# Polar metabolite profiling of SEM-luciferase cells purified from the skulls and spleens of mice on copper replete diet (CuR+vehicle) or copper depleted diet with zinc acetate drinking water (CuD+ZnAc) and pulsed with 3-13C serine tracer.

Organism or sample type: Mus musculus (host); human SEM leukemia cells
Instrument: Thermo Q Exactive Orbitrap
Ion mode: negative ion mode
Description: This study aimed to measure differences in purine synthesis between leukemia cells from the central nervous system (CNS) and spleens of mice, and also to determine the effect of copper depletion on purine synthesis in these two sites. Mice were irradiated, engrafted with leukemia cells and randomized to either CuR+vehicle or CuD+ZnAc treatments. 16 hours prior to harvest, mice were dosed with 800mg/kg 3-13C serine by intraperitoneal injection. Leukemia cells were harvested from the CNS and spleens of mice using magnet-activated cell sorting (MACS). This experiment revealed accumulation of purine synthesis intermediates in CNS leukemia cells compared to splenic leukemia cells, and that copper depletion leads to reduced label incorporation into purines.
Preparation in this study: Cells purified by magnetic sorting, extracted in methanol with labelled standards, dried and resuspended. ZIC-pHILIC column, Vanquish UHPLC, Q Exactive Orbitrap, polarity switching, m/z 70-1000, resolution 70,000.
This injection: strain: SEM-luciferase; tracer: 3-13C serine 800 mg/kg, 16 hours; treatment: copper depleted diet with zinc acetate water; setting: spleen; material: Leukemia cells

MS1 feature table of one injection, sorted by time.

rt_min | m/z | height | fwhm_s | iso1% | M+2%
1.84 | 308.982 | 2.1e6 | 21 | - | -
1.84 | 416.949 | 1.3e6 | 21 | - | -
1.84 | 239.130 | 1.1e6 | 24 | - | -
1.84 | 327.181 | 9.0e5 | 64 | - | -
1.84 | 241.218 | 8.3e5 | 22 | - | -
1.84 | 871.597 | 7.7e5 | 26 | 54 | -
1.84 | 179.018 | 5.9e5 | 9 | - | -
1.84 | 392.029 | 5.1e5 | 14 | - | -
1.84 | 306.253 | 5.0e5 | 14 | - | -
1.84 | 762.514 | 4.9e5 | 24 | - | -
1.84 | 822.585 | 4.3e5 | 43 | - | -
1.84 | 129.056 | 4.2e5 | 13 | - | -
1.84 | 257.240 | 4.1e5 | 22 | - | -
1.84 | 316.012 | 3.9e5 | 14 | - | -
1.84 | 724.491 | 3.4e5 | 15 | - | -
1.84 | 270.216 | 3.1e5 | 21 | - | -
1.84 | 247.171 | 3.0e5 | 18 | - | -
1.84 | 244.018 | 2.8e5 | 10 | - | -
1.84 | 94.226 | 2.4e5 | 10 | - | -
1.84 | 311.151 | 2.2e5 | 17 | - | -
1.86 | 482.256 | 3.1e6 | 25 | - | -
1.86 | 180.013 | 1.8e6 | 21 | - | -
1.86 | 763.568 | 1.2e6 | 22 | 48 | 24
1.86 | 767.549 | 1.2e6 | 72 | - | -
1.86 | 366.983 | 8.2e5 | 20 | - | -
1.86 | 241.182 | 5.7e5 | 24 | - | -
1.86 | 295.156 | 5.7e5 | 18 | - | -
1.86 | 423.226 | 5.5e5 | 15 | - | -
1.86 | 236.106 | 5.4e5 | 33 | - | -
1.86 | 394.272 | 4.5e5 | 16 | - | -
1.86 | 792.549 | 4.4e5 | 28 | - | -
1.86 | 536.506 | 4.4e5 | 24 | - | -
1.86 | 150.015 | 4.2e5 | 20 | - | -
1.86 | 739.516 | 3.9e5 | 16 | - | -
1.86 | 161.010 | 3.7e5 | 10 | - | -
1.86 | 806.597 | 3.0e5 | 11 | - | -
1.86 | 508.976 | 2.8e5 | 8 | - | -
1.86 | 700.534 | 2.6e5 | 11 | - | -
1.88 | 485.993 | 2.8e6 | 25 | 19 | -
1.88 | 798.255 | 1.4e6 | 17 | 56 | 19
1.88 | 260.993 | 1.2e6 | 26 | - | -
1.88 | 828.581 | 5.8e5 | 20 | - | -
1.88 | 422.951 | 5.3e5 | 18 | - | -
1.88 | 209.155 | 5.0e5 | 22 | - | -
1.88 | 277.218 | 4.9e5 | 11 | - | -
1.88 | 744.557 | 4.5e5 | 23 | - | -
1.88 | 421.229 | 4.4e5 | 33 | - | -
1.88 | 394.008 | 4.3e5 | 15 | - | -
1.88 | 378.812 | 3.6e5 | 20 | - | -
1.88 | 288.017 | 2.7e5 | 14 | - | -
1.88 | 733.179 | 2.7e5 | 14 | - | -
1.90 | 391.025 | 1.8e6 | 20 | - | -
1.90 | 742.544 | 9.5e5 | 36 | 45 | -
1.90 | 213.150 | 6.8e5 | 21 | - | -
1.90 | 241.073 | 4.6e5 | 20 | - | -
1.90 | 868.989 | 4.4e5 | 11 | - | -
1.90 | 423.235 | 4.3e5 | 10 | - | -
1.90 | 314.952 | 4.3e5 | 23 | - | -
1.90 | 306.968 | 3.9e5 | 9 | - | -
1.90 | 152.985 | 3.2e5 | 18 | - | -
1.90 | 311.224 | 2.4e5 | 21 | - | -
1.91 | 506.980 | 3.1e6 | 23 | - | -
1.91 | 766.546 | 2.8e6 | 64 | - | -
1.91 | 420.035 | 2.1e6 | 21 | 25 | -
1.91 | 538.156 | 1.8e6 | 21 | - | -
1.91 | 503.975 | 9.7e5 | 13 | - | -
1.91 | 185.969 | 9.4e5 | 31 | - | -
1.91 | 290.991 | 8.9e5 | 20 | - | -
1.91 | 213.187 | 8.7e5 | 14 | - | -
1.91 | 297.245 | 7.6e5 | 38 | - | -
1.91 | 105.751 | 7.6e5 | 21 | - | -
1.91 | 249.150 | 7.4e5 | 24 | - | -
1.91 | 271.229 | 7.4e5 | 21 | - | -
1.91 | 848.607 | 6.8e5 | 57 | 46 | -
1.91 | 94.754 | 6.4e5 | 20 | - | -
1.91 | 273.479 | 5.7e5 | 13 | - | -
1.91 | 289.981 | 4.9e5 | 18 | - | -
1.91 | 422.766 | 4.8e5 | 20 | - | -
1.91 | 325.167 | 4.7e5 | 30 | - | -
1.91 | 182.029 | 4.3e5 | 23 | - | -
1.91 | 108.004 | 4.2e5 | 18 | - | -
1.91 | 283.192 | 4.1e5 | 28 | - | -
1.91 | 230.995 | 3.8e5 | 18 | - | -
1.91 | 735.178 | 3.3e5 | 18 | - | -
1.91 | 714.515 | 3.1e5 | 11 | - | -
1.91 | 854.598 | 3.1e5 | 6 | - | -
1.91 | 145.015 | 2.5e5 | 10 | - | -
1.93 | 336.022 | 1.2e6 | 21 | - | -
1.93 | 350.017 | 1.1e6 | 21 | - | -
1.93 | 456.941 | 9.8e5 | 21 | - | -
1.93 | 135.030 | 9.3e5 | 11 | - | -
1.93 | 383.010 | 8.5e5 | 15 | - | -
1.93 | 410.980 | 7.8e5 | 21 | - | -
1.93 | 257.991 | 6.1e5 | 24 | - | -
1.93 | 363.979 | 5.9e5 | 21 | - | -
1.93 | 221.155 | 5.7e5 | 28 | - | -
1.93 | 522.740 | 4.6e5 | 18 | - | -
1.93 | 309.985 | 4.4e5 | 15 | - | -
1.93 | 94.113 | 4.1e5 | 20 | - | -
1.93 | 195.140 | 3.9e5 | 22 | - | -
1.93 | 109.942 | 2.4e5 | 11 | - | -
1.95 | 408.982 | 2.9e6 | 21 | - | -
1.95 | 312.173 | 2.9e6 | 135 | - | -
1.95 | 423.028 | 2.7e6 | 21 | - | -
1.95 | 275.980 | 2.4e6 | 21 | - | -
1.95 | 335.010 | 2.0e6 | 22 | 21 | -
1.95 | 350.986 | 1.6e6 | 9 | - | -
1.95 | 212.003 | 1.2e6 | 25 | - | -
1.95 | 269.213 | 1.0e6 | 37 | - | -
1.95 | 378.975 | 1.0e6 | 13 | - | -
1.95 | 337.014 | 8.4e5 | 21 | - | -
1.95 | 426.989 | 8.0e5 | 22 | - | -
1.95 | 210.042 | 7.8e5 | 25 | - | -
1.95 | 168.967 | 7.1e5 | 22 | - | -
1.95 | 277.182 | 6.0e5 | 28 | - | -
1.95 | 768.554 | 5.9e5 | 24 | - | -
1.95 | 227.017 | 5.7e5 | 18 | - | -
1.95 | 285.208 | 5.3e5 | 32 | - | -
1.95 | 183.013 | 4.3e5 | 46 | - | -
1.95 | 352.324 | 3.5e5 | 40 | - | -
1.95 | 257.177 | 3.4e5 | 25 | - | -
1.97 | 106.041 | 3.6e6 | 5 | - | -
1.97 | 456.976 | 2.3e6 | 10 | 28 | 42
1.97 | 349.979 | 1.5e6 | 13 | - | -
1.97 | 348.039 | 9.0e5 | 21 | - | -
1.97 | 584.360 | 8.8e5 | 16 | 28 | -
1.97 | 332.976 | 6.6e5 | 8 | - | -
1.97 | 539.158 | 6.0e5 | 20 | - | -
1.97 | 319.229 | 5.4e5 | 17 | - | -
1.97 | 438.993 | 5.0e5 | 20 | - | -
1.97 | 101.036 | 4.4e5 | 17 | - | -
1.97 | 376.975 | 3.9e5 | 10 | - | -
1.97 | 287.224 | 3.7e5 | 9 | - | -
1.97 | 299.188 | 3.3e5 | 17 | - | -
1.99 | 171.140 | 3.1e6 | 17 | 9 | -
1.99 | 393.024 | 1.7e6 | 14 | 24 | -
1.99 | 354.963 | 9.2e5 | 13 | - | -
1.99 | 185.155 | 9.1e5 | 22 | - | -
1.99 | 269.140 | 8.7e5 | 18 | - | -
1.99 | 365.990 | 8.7e5 | 25 | - | -
1.99 | 498.291 | 6.8e5 | 13 | - | -
1.99 | 591.946 | 6.3e5 | 14 | - | -
1.99 | 305.020 | 5.5e5 | 18 | - | -
1.99 | 639.903 | 5.3e5 | 15 | - | -
1.99 | 251.484 | 5.2e5 | 17 | - | -
1.99 | 341.197 | 5.0e5 | 34 | - | -
1.99 | 183.140 | 4.8e5 | 11 | - | -
1.99 | 215.166 | 4.7e5 | 18 | - | -
1.99 | 335.224 | 4.4e5 | 17 | - | -
1.99 | 215.130 | 4.4e5 | 18 | - | -
1.99 | 522.954 | 4.3e5 | 18 | - | -
1.99 | 505.972 | 4.0e5 | 15 | - | -
1.99 | 338.108 | 4.0e5 | 24 | - | -
1.99 | 892.576 | 3.5e5 | 26 | - | -
1.99 | 376.253 | 3.5e5 | 6 | - | -
1.99 | 332.985 | 3.0e5 | 11 | - | -
2.01 | 199.171 | 1.6e6 | 28 | - | -
2.01 | 83.025 | 1.2e6 | 34 | - | -
2.01 | 819.564 | 9.0e5 | 34 | - | -
2.01 | 233.155 | 6.4e5 | 18 | - | -
2.01 | 253.145 | 6.3e5 | 20 | - | -
2.01 | 199.135 | 6.0e5 | 20 | - | -
2.01 | 448.309 | 5.6e5 | 14 | - | -
2.01 | 257.140 | 4.6e5 | 29 | - | -
2.01 | 313.240 | 3.9e5 | 32 | - | -
2.01 | 225.150 | 3.6e5 | 21 | - | -
2.01 | 379.208 | 3.6e5 | 10 | - | -
2.01 | 229.145 | 3.5e5 | 30 | - | -
2.01 | 127.004 | 2.8e5 | 10 | - | -
2.01 | 318.999 | 2.4e5 | 8 | - | -
2.03 | 227.166 | 6.0e5 | 22 | - | -
2.03 | 223.135 | 5.2e5 | 28 | - | -
2.03 | 177.093 | 5.1e5 | 15 | - | -
2.03 | 239.060 | 4.1e5 | 21 | - | -
2.05 | 457.055 | 2.8e6 | 10 | 25 | -
2.05 | 274.003 | 1.8e6 | 23 | - | -
2.05 | 258.008 | 1.1e6 | 21 | - | -
2.05 | 556.329 | 9.2e5 | 15 | - | -
2.05 | 206.164 | 8.9e5 | 35 | - | -
2.05 | 413.066 | 8.8e5 | 8 | - | -
2.05 | 366.064 | 4.8e5 | 13 | - | -
2.05 | 270.208 | 4.6e5 | 14 | - | -
2.05 | 522.239 | 3.9e5 | 20 | - | -
2.05 | 752.560 | 3.8e5 | 8 | - | -
2.05 | 471.071 | 3.5e5 | 13 | - | -
2.05 | 647.251 | 3.4e5 | 9 | - | -
2.05 | 132.930 | 2.9e5 | 71 | - | -
2.05 | 251.166 | 2.4e5 | 13 | - | -
2.05 | 155.108 | 2.4e5 | 8 | - | -
2.05 | 152.036 | 2.3e5 | 9 | - | -
2.07 | 212.013 | 1.8e6 | 13 | - | -
2.07 | 201.114 | 6.8e5 | 17 | - | -
2.07 | 389.129 | 6.0e5 | 9 | - | -
2.07 | 219.176 | 5.9e5 | 14 | - | -
2.07 | 214.010 | 5.4e5 | 16 | - | -
2.07 | 201.150 | 4.0e5 | 17 | - | -
2.07 | 237.078 | 3.8e5 | 62 | - | -
2.07 | 227.130 | 3.7e5 | 14 | - | -
2.07 | 255.033 | 3.5e5 | 15 | - | -
2.07 | 299.150 | 3.4e5 | 17 | - | -
2.07 | 321.209 | 2.7e5 | 6 | - | -
2.09 | 106.041 | 3.0e6 | 5 | - | -
2.09 | 221.083 | 1.3e6 | 64 | - | -
2.09 | 211.098 | 5.3e5 | 41 | - | -
2.09 | 187.134 | 5.0e5 | 21 | - | -
2.09 | 351.219 | 3.1e5 | 17 | - | -
2.09 | 171.067 | 2.7e5 | 7 | - | -
2.09 | 181.055 | 2.5e5 | 8 | - | -
2.09 | 501.667 | 2.5e5 | 7 | - | -
2.11 | 228.161 | 2.4e6 | 9 | 13 | -
2.11 | 340.205 | 1.8e6 | 147 | - | -
2.11 | 646.248 | 9.7e5 | 11 | - | -
2.11 | 185.119 | 8.4e5 | 16 | - | -
2.11 | 211.135 | 5.9e5 | 18 | - | -
2.11 | 123.015 | 4.9e5 | 44 | - | -
2.11 | 167.039 | 4.6e5 | 9 | - | -
2.11 | 322.074 | 3.9e5 | 9 | - | -
2.11 | 359.173 | 3.5e5 | 8 | - | -
2.11 | 213.078 | 3.1e5 | 18 | - | -
2.11 | 557.332 | 2.9e5 | 14 | - | -
2.11 | 327.219 | 2.1e5 | 9 | - | -
2.11 | 303.949 | 2.0e5 | 7 | - | -
2.13 | 137.941 | 2.2e6 | 82 | - | -
2.13 | 197.997 | 1.4e6 | 9 | - | -
2.13 | 269.132 | 1.1e6 | 35 | - | -
2.13 | 393.983 | 8.3e5 | 10 | - | -
2.13 | 346.052 | 8.1e5 | 11 | - | -
2.13 | 182.010 | 6.8e5 | 18 | - | -
2.13 | 322.620 | 6.6e5 | 13 | - | -
2.13 | 81.046 | 5.4e5 | 119 | - | -
2.13 | 321.002 | 5.3e5 | 28 | - | -
2.13 | 214.019 | 4.7e5 | 7 | - | -
2.13 | 213.016 | 4.2e5 | 7 | - | -
2.13 | 302.061 | 3.8e5 | 13 | - | -
2.13 | 323.170 | 3.3e5 | 8 | - | -
2.13 | 297.172 | 3.1e5 | 14 | - | -
2.13 | 213.114 | 2.9e5 | 15 | - | -
2.13 | 258.172 | 2.8e5 | 13 | - | -
2.13 | 289.933 | 2.7e5 | 9 | - | -
2.13 | 197.119 | 2.5e5 | 11 | - | -
2.13 | 285.127 | 2.0e5 | 6 | - | -
2.14 | 326.189 | 3.2e6 | 134 | - | -
2.14 | 295.899 | 1.9e6 | 8 | - | -
2.14 | 167.005 | 1.4e6 | 86 | - | -
2.14 | 170.986 | 7.8e5 | 8 | - | -
2.14 | 199.994 | 4.2e5 | 8 | - | -
2.14 | 141.093 | 3.7e5 | 15 | - | -
2.14 | 150.020 | 3.6e5 | 7 | - | -
2.14 | 561.972 | 3.2e5 | 8 | - | -
2.14 | 172.983 | 3.2e5 | 6 | - | -
2.14 | 126.905 | 2.7e5 | 7 | - | -
2.16 | 171.103 | 2.4e6 | 12 | - | -
2.16 | 165.041 | 1.4e6 | 12 | - | -
2.16 | 254.699 | 1.0e6 | 18 | - | -
2.16 | 163.077 | 9.3e5 | 17 | - | -
2.16 | 443.039 | 5.6e5 | 8 | - | -
2.16 | 130.932 | 5.6e5 | 167 | - | -
2.16 | 318.986 | 5.4e5 | 9 | - | -
2.16 | 297.896 | 4.9e5 | 9 | - | -
2.16 | 209.010 | 4.8e5 | 9 | - | -
2.16 | 312.056 | 4.4e5 | 7 | - | -
2.16 | 184.018 | 4.1e5 | 5 | - | -
2.16 | 375.183 | 3.2e5 | 5 | - | -
2.16 | 153.093 | 2.7e5 | 14 | - | -
2.16 | 302.991 | 2.2e5 | 9 | - | -
2.18 | 214.146 | 1.1e6 | 8 | - | -
2.18 | 241.085 | 4.7e5 | 8 | - | -
2.18 | 145.087 | 3.9e5 | 9 | - | -
2.18 | 199.098 | 3.9e5 | 16 | - | -
2.18 | 256.156 | 3.9e5 | 9 | - | -
2.18 | 217.043 | 3.5e5 | 10 | - | -
2.18 | 400.122 | 3.0e5 | 7 | - | -
2.18 | 243.125 | 2.5e5 | 16 | - | -
2.20 | 422.117 | 1.5e6 | 7 | 60 | -
2.20 | 157.087 | 9.1e5 | 24 | - | -
2.20 | 207.013 | 9.0e5 | 25 | - | -
2.20 | 183.103 | 8.1e5 | 8 | - | -
2.20 | 241.145 | 5.7e5 | 17 | - | -
2.20 | 167.018 | 3.4e5 | 15 | - | -
2.20 | 215.093 | 2.8e5 | 9 | - | -
2.20 | 193.992 | 2.6e5 | 15 | - | -
2.22 | 173.119 | 1.1e6 | 23 | - | -
2.22 | 153.023 | 9.4e5 | 12 | - | -
2.22 | 243.161 | 6.7e5 | 6 | - | -
2.22 | 429.024 | 5.9e5 | 16 | - | -
2.22 | 169.088 | 4.8e5 | 20 | - | -
2.22 | 421.019 | 3.7e5 | 9 | - | -
2.24 | 277.030 | 1.0e6 | 14 | - | -
2.24 | 182.038 | 3.6e5 | 14 | - | -
2.24 | 88.004 | 2.8e5 | 15 | - | -
2.26 | 107.037 | 3.5e6 | 6 | - | -
2.26 | 132.057 | 2.9e6 | 5 | - | -
2.26 | 109.041 | 1.9e6 | 5 | - | -
2.26 | 163.063 | 1.7e6 | 5 | - | -
2.26 | 159.068 | 1.5e6 | 7 | - | -
2.26 | 148.052 | 1.4e6 | 5 | - | -
2.26 | 121.052 | 1.2e6 | 5 | - | -
2.26 | 134.036 | 1.0e6 | 6 | - | -
2.26 | 236.003 | 1.0e6 | 9 | - | -
2.26 | 121.041 | 9.5e5 | 9 | - | -
2.26 | 187.063 | 7.8e5 | 7 | - | -
2.26 | 120.057 | 6.9e5 | 8 | - | -
2.26 | 237.052 | 5.3e5 | 10 | - | -
2.26 | 91.030 | 5.0e5 | 59 | - | -
2.26 | 111.020 | 4.5e5 | 25 | - | -
2.26 | 124.052 | 4.3e5 | 24 | - | -
2.26 | 108.021 | 3.9e5 | 12 | - | -
2.26 | 154.963 | 3.8e5 | 8 | - | -
2.26 | 138.990 | 2.9e5 | 23 | - | -
2.26 | 123.057 | 2.8e5 | 13 | - | -
2.26 | 219.024 | 2.1e5 | 7 | - | -
2.26 | 119.025 | 2.1e5 | 10 | - | -
2.28 | 126.996 | 3.1e6 | 8 | 10 | 34
2.28 | 197.013 | 2.9e6 | 10 | - | -
2.28 | 199.010 | 8.4e5 | 10 | - | -
2.28 | 279.993 | 7.2e5 | 10 | - | -
2.28 | 197.083 | 4.4e5 | 14 | - | -
2.28 | 95.986 | 2.7e5 | 14 | - | -
2.28 | 726.549 | 2.6e5 | 26 | - | -
2.28 | 325.169 | 2.6e5 | 12 | - | -
2.30 | 503.983 | 1.2e6 | 12 | - | -
2.30 | 423.967 | 7.2e5 | 10 | 25 | -
2.30 | 165.067 | 6.9e5 | 15 | - | -
2.30 | 168.013 | 6.2e5 | 44 | - | -
2.30 | 125.988 | 5.7e5 | 7 | - | -
2.30 | 149.036 | 5.3e5 | 8 | - | -
2.30 | 187.098 | 4.9e5 | 46 | - | -
2.30 | 133.017 | 4.4e5 | 10 | - | -
2.30 | 137.061 | 3.9e5 | 15 | - | -
2.30 | 129.031 | 2.6e5 | 9 | - | -
2.30 | 105.976 | 2.3e5 | 9 | - | -
2.32 | 192.013 | 1.4e6 | 18 | - | -
2.32 | 389.988 | 4.0e5 | 12 | - | -
2.34 | 105.022 | 6.6e5 | 10 | - | -
2.34 | 179.056 | 5.3e5 | 10 | - | -
2.34 | 185.083 | 5.2e5 | 18 | - | -
2.34 | 307.961 | 3.4e5 | 8 | - | -
2.34 | 312.997 | 2.7e5 | 8 | - | -
2.34 | 172.098 | 2.6e5 | 7 | - | -
2.34 | 145.984 | 2.5e5 | 9 | - | -
2.36 | 854.598 | 2.0e5 | 5 | - | -
2.37 | 137.025 | 6.7e5 | 44 | - | -
2.37 | 199.983 | 2.4e5 | 7 | - | -
2.37 | 185.987 | 2.3e5 | 13 | - | -
2.37 | 829.584 | 2.0e5 | 13 | - | -
2.37 | 166.993 | 1.7e5 | 7 | - | -
2.39 | 143.072 | 6.2e5 | 33 | - | -
2.39 | 149.994 | 4.8e5 | 16 | - | -
2.39 | 135.046 | 3.8e5 | 22 | - | -
2.39 | 144.976 | 3.3e5 | 38 | - | -
2.39 | 166.015 | 2.9e5 | 43 | - | -
2.39 | 127.004 | 2.7e5 | 14 | - | -
2.39 | 277.145 | 2.7e5 | 9 | - | -
2.41 | 105.022 | 7.1e5 | 7 | - | -
2.41 | 159.103 | 4.5e5 | 35 | - | -
2.41 | 792.548 | 3.2e5 | 17 | - | -
2.41 | 114.056 | 2.9e5 | 17 | - | -
2.43 | 468.955 | 1.5e6 | 23 | 22 | -
2.43 | 449.971 | 1.3e6 | 31 | - | -
2.43 | 121.983 | 8.4e5 | 43 | - | -
2.43 | 151.040 | 5.7e5 | 15 | - | -
2.43 | 74.025 | 5.3e5 | 16 | - | -
2.43 | 752.559 | 2.9e5 | 8 | - | -
2.43 | 890.562 | 2.2e5 | 6 | - | -
2.43 | 154.088 | 1.7e5 | 9 | - | -
2.45 | 224.978 | 3.5e6 | 32 | 10 | -
2.45 | 172.958 | 1.7e6 | 5 | - | -
2.45 | 407.003 | 1.3e6 | 16 | - | -
2.45 | 101.061 | 1.1e6 | 21 | - | -
2.45 | 381.982 | 5.9e5 | 14 | - | -
2.45 | 138.002 | 4.9e5 | 18 | - | -
2.45 | 157.052 | 4.1e5 | 12 | - | -
2.45 | 131.072 | 4.0e5 | 33 | - | -
2.45 | 668.971 | 3.9e5 | 9 | - | -
2.45 | 169.984 | 3.5e5 | 8 | - | -
2.45 | 155.072 | 3.3e5 | 31 | - | -
2.45 | 348.979 | 3.1e5 | 7 | - | -
2.45 | 163.982 | 3.0e5 | 8 | - | -
2.45 | 309.281 | 2.3e5 | 7 | - | -
2.45 | 421.229 | 2.1e5 | 15 | - | -
2.45 | 883.541 | 2.1e5 | 9 | - | -
2.45 | 327.234 | 2.1e5 | 9 | - | -
2.45 | 191.005 | 2.0e5 | 12 | - | -
2.47 | 261.938 | 3.0e6 | 14 | 9 | -
2.47 | 179.989 | 1.4e6 | 33 | - | -
2.47 | 331.265 | 6.6e5 | 9 | - | -
2.47 | 446.941 | 5.3e5 | 21 | - | -
2.47 | 346.982 | 3.2e5 | 12 | - | -
2.47 | 371.019 | 2.4e5 | 9 | - | -
2.47 | 78.011 | 2.4e5 | 18 | - | -
2.47 | 105.751 | 2.0e5 | 7 | - | -
2.49 | 190.055 | 1.1e6 | 15 | - | -
2.49 | 378.983 | 6.0e5 | 8 | - | -
2.49 | 192.999 | 4.1e5 | 15 | - | -
2.49 | 849.613 | 3.3e5 | 23 | - | -
2.49 | 872.603 | 2.7e5 | 23 | - | -
2.49 | 210.024 | 2.5e5 | 7 | - | -
2.49 | 152.036 | 2.3e5 | 18 | - | -
2.49 | 72.001 | 1.7e5 | 7 | - | -
2.51 | 126.012 | 3.4e6 | 12 | 8 | 27
